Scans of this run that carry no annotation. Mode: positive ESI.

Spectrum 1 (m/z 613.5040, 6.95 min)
mz,intensity
109.1026,10
123.1165,13
135.1165,13
147.1191,13
161.1298,9
241.1935,15
243.2129,13
259.2035,28
260.2078,9
261.2185,48
262.2246,12
313.2733,25
333.2438,44
334.2440,8
335.2569,95
336.2548,24
337.2710,44
338.2768,9
489.3627,10
503.3759,12
521.4355,25
522.4242,8
539.4474,20
540.4527,8
543.4021,13
595.4701,100
596.4760,27
597.4855,9

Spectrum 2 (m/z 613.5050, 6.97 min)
mz,intensity
81.0701,12
109.1007,15
123.1172,26
147.1206,10
165.1582,9
173.1343,10
241.1964,14
243.2135,17
259.2067,34
261.2188,56
313.2718,15
333.2438,33
334.2484,13
335.2575,100
336.2604,23
337.2734,49
338.2825,16
351.2534,9
475.3379,10
503.3703,27
505.3908,12
521.4372,21
522.4434,10
539.4340,11
540.4457,13
543.4083,11
595.4703,83
596.4720,33

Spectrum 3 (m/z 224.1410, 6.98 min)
mz,intensity
58.0651,5
60.0813,4
79.0540,12
91.0550,3
93.0699,42
99.9703,2
100.1094,8
101.9526,8
102.9283,3
119.0506,4
121.0668,27
122.0677,5
137.9661,3
138.9731,4
143.9576,2
165.0557,100
166.0588,13
167.0615,2
182.9663,3
183.9616,2
207.0303,6
208.0329,3

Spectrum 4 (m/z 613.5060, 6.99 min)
mz,intensity
95.0862,10
109.1035,8
135.1134,8
147.1168,8
161.1379,15
175.1485,8
231.2118,7
241.1992,10
243.2111,7
259.2058,40
260.2069,10
261.2207,47
262.2247,25
263.2221,7
333.2424,25
335.2589,100
336.2590,30
337.2745,48
338.2790,18
341.2833,9
489.3573,9
517.3994,11
521.4362,22
522.4345,10
539.4413,17
543.4078,13
595.4745,82
596.4752,51

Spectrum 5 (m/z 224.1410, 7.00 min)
mz,intensity
58.0666,6
79.0553,8
80.0602,3
91.0537,4
93.0708,44
94.0733,3
99.9725,2
100.1135,9
101.9501,10
102.9284,3
119.0481,9
121.0657,36
122.0705,5
137.9641,3
138.9717,5
142.9736,2
165.0550,100
166.0555,7
166.0665,5
179.1261,2
182.9504,2

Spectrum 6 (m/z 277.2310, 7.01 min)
mz,intensity
79.0552,20
81.0705,29
93.0709,43
95.0860,26
97.1020,8
105.0706,12
107.0866,42
109.1015,9
119.0852,13
121.1023,69
122.1060,10
123.1167,8
133.1017,21
135.1178,100
136.1212,13
145.1029,7
147.1175,13
149.1333,54
154.9034,8
161.1343,9
163.1502,14
177.9212,9
195.9306,41
197.9268,13
199.1496,8
221.1529,10
235.1661,12
259.2032,12

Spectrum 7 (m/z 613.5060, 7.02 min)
mz,intensity
95.0866,11
109.1040,9
121.1012,10
123.1186,9
135.1135,10
147.1151,17
161.1327,14
241.1918,23
243.2093,10
259.2049,32
261.2208,54
262.2296,9
263.2389,14
333.2432,47
334.2411,9
335.2569,96
336.2613,25
337.2756,52
338.2793,10
477.3630,9
490.3605,10
521.4350,35
522.4376,12
532.2940,19
539.4426,15
543.4019,12
595.4711,100
596.4742,44

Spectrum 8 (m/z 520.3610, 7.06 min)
mz,intensity
104.1076,62
105.1100,4
184.0737,100
185.0779,5
258.1104,2
337.2702,3
502.3283,29
503.3333,9

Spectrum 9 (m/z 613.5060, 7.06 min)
mz,intensity
95.0873,8
109.1002,7
123.1195,7
152.0714,17
163.1473,7
188.0939,15
243.2118,10
259.2083,21
261.2205,49
279.2281,8
313.2726,52
333.2439,22
335.2577,64
336.2592,14
337.2723,21
338.2766,7
353.2716,16
514.2922,33
515.3002,8
521.4353,11
532.3016,100
533.3043,30
539.4484,8
562.3149,20
580.3212,25
595.4745,46
596.4763,18
598.3340,14

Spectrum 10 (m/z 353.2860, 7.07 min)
mz,intensity
67.0554,4
81.0705,11
95.0871,13
107.0862,7
109.1023,13
121.1026,12
123.1186,13
131.0856,4
133.1015,4
135.1180,13
137.1338,6
145.1014,6
147.1170,6
149.1327,12
159.1163,9
161.1325,6
163.1489,9
173.1336,9
177.1616,4
187.1483,9
233.2287,5
243.2107,26
244.2104,4
261.2219,100
262.2214,16
279.2347,7
296.2943,5
335.2556,14

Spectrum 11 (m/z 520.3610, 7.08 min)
mz,intensity
86.0971,2
104.1078,62
105.1109,4
184.0741,100
185.0765,6
258.1103,3
337.2747,2
502.3289,26
503.3311,7

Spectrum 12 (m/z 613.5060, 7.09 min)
mz,intensity
123.1175,8
152.0708,10
175.1481,7
188.0912,11
220.0371,12
234.9072,9
241.1890,9
259.2069,22
260.2081,8
261.2194,37
313.2728,48
333.2438,22
335.2570,62
336.2638,12
337.2736,33
347.2564,7
435.0919,19
503.3752,10
514.2950,25
521.4319,15
532.3054,100
533.3071,18
539.4432,17
562.3129,18
580.3198,15
595.4739,55
596.4728,31
598.3391,7

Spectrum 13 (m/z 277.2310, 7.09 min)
mz,intensity
79.0550,18
81.0708,22
93.0712,48
94.0725,10
95.0859,21
105.0715,12
107.0855,52
109.1021,18
119.0858,18
121.1019,90
133.1016,35
135.1174,100
136.1202,9
147.1166,20
149.1332,51
154.9030,9
161.1356,17
163.1483,13
173.1323,8
175.1498,10
177.9223,18
195.9312,57
197.9257,21
201.0499,11
221.1544,13
235.1686,11
241.1899,8
259.2066,12

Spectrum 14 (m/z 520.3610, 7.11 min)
mz,intensity
104.1077,62
105.1112,4
184.0740,100
185.0782,6
258.1104,2
337.2735,2
481.3270,3
502.3299,29
503.3300,9

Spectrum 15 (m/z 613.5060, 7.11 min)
mz,intensity
109.1018,10
119.0836,9
234.9077,22
243.2092,12
259.2091,32
261.2204,32
313.2733,34
333.2410,35
335.2590,82
336.2621,17
337.2726,62
338.2758,16
435.0934,16
491.3727,10
503.3730,13
514.2886,31
515.2963,11
521.4339,16
522.4388,10
532.3027,100
533.3055,21
539.4412,11
543.4038,10
562.3176,11
580.3332,10
595.4686,78
596.4734,44
598.3350,10

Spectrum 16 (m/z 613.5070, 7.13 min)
mz,intensity
135.1178,11
147.1163,12
149.1334,10
217.1998,9
234.9052,18
243.2064,11
259.2044,35
261.2220,60
262.2245,13
313.2716,26
317.2497,14
333.2397,30
334.2417,11
335.2598,83
336.2624,22
337.2714,63
349.2710,8
435.0913,23
514.2928,17
517.3787,8
521.4258,17
532.3052,100
533.0660,18
539.4390,18
543.4072,20
562.3109,9
595.4709,88
596.4804,44

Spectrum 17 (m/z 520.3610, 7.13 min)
mz,intensity
86.0963,2
104.1083,65
105.1101,5
184.0739,100
185.0766,6
258.1076,5
337.2681,3
343.1283,3
481.3402,3
502.3264,18
503.3308,6

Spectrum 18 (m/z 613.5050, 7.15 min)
mz,intensity
95.0858,13
109.1001,13
121.1027,9
173.1315,9
234.9082,18
241.1936,15
243.2106,11
259.2067,30
260.2119,11
261.2231,51
262.2262,16
281.2091,9
313.2709,15
333.2444,25
335.2581,100
336.2609,24
337.2751,58
353.2677,10
435.0939,9
503.3734,16
505.3814,9
521.4371,29
522.4443,10
529.3893,10
532.2988,31
539.4474,9
595.4685,76
596.4761,35

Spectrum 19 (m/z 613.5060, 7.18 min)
mz,intensity
81.0709,8
133.1038,10
135.1168,9
137.1326,11
147.1183,13
149.1334,12
161.1350,12
163.1501,9
173.1329,11
234.9093,10
243.2112,31
259.2046,28
261.2219,100
262.2232,14
333.2428,40
335.2586,85
336.2611,22
337.2727,55
338.2727,11
353.2687,36
354.2756,9
489.3618,9
503.3741,11
521.4362,23
539.4467,10
543.4128,9
595.4704,89
596.4775,29

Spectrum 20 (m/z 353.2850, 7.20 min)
mz,intensity
81.0700,8
93.0710,5
95.0865,9
107.0863,5
109.1019,11
121.1019,10
123.1179,10
131.0869,5
133.1022,5
135.1175,13
137.1334,4
145.1011,6
147.1178,6
149.1331,10
159.1176,8
161.1326,5
163.1492,8
173.1331,10
177.1649,4
187.1490,6
233.2279,5
243.2114,21
244.2145,4
261.2215,100
262.2252,21
263.2297,3
279.2318,3
335.2591,8

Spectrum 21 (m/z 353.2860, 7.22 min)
mz,intensity
81.0705,10
93.0712,5
95.0858,11
107.0870,5
109.1022,10
119.0861,3
121.1024,8
123.1178,8
131.0865,4
133.1028,4
135.1185,12
137.1337,4
145.1015,4
147.1176,4
149.1329,10
159.1175,7
161.1338,6
163.1488,11
173.1335,12
187.1483,6
201.1639,3
233.2278,3
243.2105,21
261.2213,100
262.2249,21
263.2275,3
279.2298,4
335.2579,7

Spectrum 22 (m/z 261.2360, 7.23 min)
mz,intensity
67.0543,8
81.0710,17
93.0701,6
95.0839,6
107.0845,14
118.9215,9
119.0865,5
121.1030,19
122.1046,6
131.0868,9
133.1009,9
135.1168,15
136.9315,100
138.9304,10
140.9261,11
149.1266,7
149.1365,6
161.1333,12
163.1493,14
164.1504,9
173.1338,14
175.1445,8
177.9599,6
219.1725,11
222.8674,12
242.1217,5
243.2100,28
245.1874,14

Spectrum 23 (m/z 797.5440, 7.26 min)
mz,intensity
177.1107,43
184.0714,40
519.2921,100
520.2958,37
677.3745,45
778.5341,34
779.5408,55

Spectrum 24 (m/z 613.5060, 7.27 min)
mz,intensity
121.1003,7
135.1180,8
147.1159,8
159.1162,8
161.1324,6
173.1303,7
187.1472,7
234.9073,8
243.2143,8
259.2063,31
261.2207,38
279.2343,8
333.2404,27
335.2582,100
336.2646,19
337.2723,41
338.2777,16
341.2820,6
435.0894,10
503.3677,17
517.3893,8
521.4318,16
522.4396,9
539.4493,9
544.4053,6
557.4233,7
595.4692,63
596.4747,28

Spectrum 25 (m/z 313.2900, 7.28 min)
mz,intensity
57.0328,11
57.0696,28
67.0541,10
69.0699,13
71.0856,86
81.0703,39
83.0864,51
85.1024,92
86.1035,11
89.0584,11
95.0854,79
96.0885,21
97.1016,39
103.0746,16
109.1010,84
111.1189,17
117.0900,16
123.1169,22
136.9314,91
137.1324,17
187.1141,62
187.1674,13
216.8959,10
234.9082,100
239.2368,73
240.2461,13
257.2470,96
258.2486,20

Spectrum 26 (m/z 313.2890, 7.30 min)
mz,intensity
71.0847,6
81.0666,9
83.0871,6
85.1023,6
86.1030,4
93.0684,4
95.0870,24
103.0760,6
109.1011,13
123.1151,5
136.9329,85
187.1034,3
187.1137,15
198.8944,3
211.1632,3
216.8953,21
227.1497,4
234.9083,100
239.2372,8
245.0772,3
252.9191,4
253.3164,4
272.9782,4
273.1138,5
273.1447,6
275.8945,3
279.2272,6
295.2232,4

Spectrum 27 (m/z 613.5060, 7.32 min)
mz,intensity
95.0858,12
109.1022,9
123.1188,10
135.1156,15
159.1169,8
161.1321,10
173.1332,9
241.1880,12
243.2086,12
259.2078,31
261.2203,56
262.2249,12
263.2388,11
333.2414,36
335.2585,95
336.2607,29
337.2716,41
338.2784,12
435.0866,8
489.3521,9
503.3720,13
521.4333,36
522.4462,10
539.4470,13
543.4045,15
595.4689,100
596.4717,46
597.4771,14

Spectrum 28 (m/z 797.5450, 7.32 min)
mz,intensity
133.0891,74
177.1100,39
184.0752,36
519.2930,100
778.5374,43

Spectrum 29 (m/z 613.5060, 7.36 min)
mz,intensity
81.0706,8
109.1007,12
123.1171,13
133.1003,8
135.1136,15
147.1175,11
159.1189,9
161.1362,11
241.1929,15
259.2071,25
261.2219,46
262.2236,10
263.2361,8
279.2294,8
333.2409,37
335.2579,100
336.2602,27
337.2718,44
338.2750,10
489.3577,8
503.3784,17
521.4387,22
529.3840,8
539.4445,14
540.4494,11
543.4050,12
595.4697,98
596.4725,44

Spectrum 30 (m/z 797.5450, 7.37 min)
mz,intensity
184.0752,100
519.3016,73

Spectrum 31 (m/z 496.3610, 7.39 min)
mz,intensity
104.1081,63
105.1109,4
184.0740,100
185.0774,6
258.1101,3
313.2737,3
478.3280,26
479.3308,8

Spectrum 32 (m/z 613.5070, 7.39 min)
mz,intensity
109.1003,9
123.1160,10
149.1321,7
161.1342,11
163.1516,8
173.1358,8
187.1471,8
241.1943,13
243.2080,9
255.1978,7
259.2065,25
261.2197,36
262.2278,9
317.2475,9
333.2431,32
335.2580,100
336.2626,22
337.2729,40
338.2774,9
489.3551,10
503.3634,10
518.3204,17
521.4338,18
522.4330,8
539.4479,16
543.4031,9
595.4710,76
596.4706,34

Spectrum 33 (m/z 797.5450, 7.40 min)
mz,intensity
519.2960,100

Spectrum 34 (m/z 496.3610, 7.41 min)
mz,intensity
104.1079,62
105.1113,4
184.0741,100
185.0771,7
258.1106,3
313.2753,3
478.3301,24
479.3325,7

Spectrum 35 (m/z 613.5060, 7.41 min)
mz,intensity
81.0701,8
109.1012,13
123.1155,9
133.1014,9
147.1174,13
149.1307,8
159.1159,8
161.1353,9
241.1945,10
259.2053,24
261.2222,44
333.2424,38
334.2435,9
335.2584,100
336.2603,26
337.2740,55
338.2773,14
489.3586,8
503.3741,14
518.3300,15
521.4356,24
522.4358,12
529.3932,13
539.4434,16
543.4072,11
595.4698,100
596.4718,38
597.4797,10

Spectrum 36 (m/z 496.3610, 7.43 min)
mz,intensity
86.0971,2
104.1077,56
105.1107,4
184.0746,100
185.0768,5
258.1110,2
313.2729,3
478.3309,25
479.3288,5

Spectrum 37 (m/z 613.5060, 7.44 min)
mz,intensity
95.0861,9
107.0853,8
109.1023,14
123.1186,8
147.1194,7
149.1337,10
161.1343,9
241.1939,16
243.2090,9
259.2072,40
261.2195,48
262.2250,13
317.2483,8
333.2432,33
334.2449,19
335.2595,100
336.2639,27
337.2725,45
338.2733,15
517.3912,8
521.4356,24
522.4390,12
532.4080,7
539.4454,19
540.4479,9
543.4045,11
595.4724,88
596.4736,49

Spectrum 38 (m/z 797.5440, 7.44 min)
mz,intensity
184.0740,62
519.2953,100

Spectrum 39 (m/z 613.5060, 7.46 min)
mz,intensity
109.1024,9
121.1009,8
123.1179,8
135.1162,12
149.1319,12
161.1323,9
163.1505,8
243.2117,12
259.2064,46
261.2215,48
262.2228,10
333.2424,34
334.2491,9
335.2578,93
336.2623,20
337.2710,48
338.2736,14
489.3535,10
503.3779,16
517.3891,8
521.4355,24
522.4388,9
539.4461,15
540.4502,9
543.4044,9
595.4710,100
596.4752,47
597.4672,8

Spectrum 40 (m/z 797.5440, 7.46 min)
mz,intensity
184.0748,35
519.2925,100
520.2954,48

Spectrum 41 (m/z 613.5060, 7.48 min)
mz,intensity
81.0705,7
95.0859,10
109.1016,9
121.0996,8
135.1173,9
137.1330,7
173.1295,8
241.1957,8
259.2054,26
260.2085,7
261.2223,46
279.2337,9
333.2428,38
334.2469,8
335.2575,100
336.2614,29
337.2730,46
338.2759,10
489.3616,7
503.3758,11
521.4308,24
529.3901,8
531.3972,8
539.4459,14
543.3998,10
595.4711,89
596.4753,33
597.4789,14

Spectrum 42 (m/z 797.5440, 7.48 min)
mz,intensity
519.2896,100
520.2918,42

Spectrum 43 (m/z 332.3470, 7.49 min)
mz,intensity
91.0545,54
95.0855,7
109.0988,5
121.1016,5
147.1157,5
234.8674,8
240.2692,100
241.2734,16
252.8824,39

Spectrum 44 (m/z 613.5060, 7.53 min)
mz,intensity
95.0857,11
109.1021,10
121.1021,12
123.1175,9
135.1176,10
145.1002,10
149.1309,11
161.1323,11
241.1915,13
259.2047,30
261.2230,48
262.2231,12
317.2447,9
333.2419,24
334.2496,9
335.2579,100
336.2613,16
337.2721,46
338.2768,9
489.3549,12
503.3742,15
517.3901,8
521.4332,23
522.4373,11
529.3901,10
543.4006,12
595.4707,82
596.4725,43

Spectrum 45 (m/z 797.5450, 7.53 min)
mz,intensity
184.0755,60
519.2888,100

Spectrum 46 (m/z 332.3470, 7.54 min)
mz,intensity
81.0717,13
91.0550,51
92.0591,8
95.0849,9
105.0699,7
109.1043,13
119.0871,7
121.1002,8
133.1018,11
135.1188,5
159.1178,5
234.8714,8
240.2689,100
241.2716,27
252.8809,54
261.2137,6

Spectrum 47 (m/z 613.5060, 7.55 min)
mz,intensity
95.0866,9
123.1168,9
135.1164,8
137.1304,7
147.1175,10
161.1321,11
241.1931,16
259.1998,18
259.2122,17
260.2101,7
261.2209,45
263.2361,8
317.2506,7
333.2420,24
334.2438,11
335.2575,93
336.2612,21
337.2713,44
338.2813,8
503.3745,13
521.4319,22
522.4401,7
539.4410,20
543.4056,11
544.4110,7
595.4706,100
596.4727,33
597.4750,9

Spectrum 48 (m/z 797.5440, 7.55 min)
mz,intensity
519.2848,100
519.3099,59

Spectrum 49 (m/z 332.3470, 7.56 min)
mz,intensity
67.0552,7
81.0702,7
91.0553,51
93.0708,7
95.0860,20
107.0864,12
109.1025,13
123.1176,7
145.1035,5
149.1318,8
161.1340,6
163.1447,6
173.1330,8
234.8711,10
240.2682,100
241.2716,19
243.2127,8
252.8810,50
261.2175,9

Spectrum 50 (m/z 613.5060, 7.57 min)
mz,intensity
81.0703,10
109.1018,8
121.1014,9
135.1172,8
147.1181,12
149.1330,9
159.1157,8
161.1292,8
241.1895,18
259.2058,34
261.2213,50
262.2263,10
263.2377,8
333.2405,33
335.2576,100
336.2617,25
337.2741,47
338.2755,15
489.3587,15
503.3737,16
521.4356,23
522.4354,12
539.4467,11
540.4496,10
543.4075,13
595.4709,89
596.4732,42
597.4792,8

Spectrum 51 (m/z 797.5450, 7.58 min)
mz,intensity
184.0728,52
519.2902,100

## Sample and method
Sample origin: Camellia sinensis
Material: green tea
Study: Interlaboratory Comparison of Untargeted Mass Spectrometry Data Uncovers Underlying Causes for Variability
